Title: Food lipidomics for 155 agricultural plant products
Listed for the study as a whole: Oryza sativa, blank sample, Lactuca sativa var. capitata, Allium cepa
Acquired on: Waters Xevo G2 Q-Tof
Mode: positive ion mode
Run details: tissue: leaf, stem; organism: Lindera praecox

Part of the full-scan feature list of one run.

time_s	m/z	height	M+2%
82	695.392	5.2e2	-
82	353.106	4.4e2	-
82	207.162	4.3e2	-
82	265.104	3.2e2	-
82	147.931	8.3e2	-
83	282.223	9.5e2	-
83	265.194	9.2e2	-
83	171.146	9.2e2	-
83	123.117	6.9e2	-
83	362.301	4.0e2	-
83	699.362	3.9e2	-
83	520.320	8.4e2	-
83	855.451	5.4e2	-
83	316.324	4.3e2	-
84	135.117	5.2e2	-
84	149.129	1.3e3	-
84	281.229	4.2e2	-
84	365.273	3.5e2	-
85	520.339	8.3e2	-
85	331.227	6.2e2	-
85	265.199	5.6e2	-
85	190.955	4.8e2	-
85	855.478	4.7e2	-
85	602.409	2.8e2	-
86	171.150	1.1e3	-
86	277.214	7.1e2	-
86	444.351	3.1e2	-
86	303.051	2.9e2	-
86	139.045	4.4e2	-
87	628.289	1.5e3	-
87	601.414	9.5e2	-
87	872.483	1.1e3	-
87	875.500	6.9e2	-
87	128.108	4.1e2	-
87	241.205	3.6e2	-
88	873.491	1.2e3	-
88	279.231	4.9e2	-
88	273.186	1.4e3	-
88	209.085	9.3e2	-
88	223.099	6.8e2	-
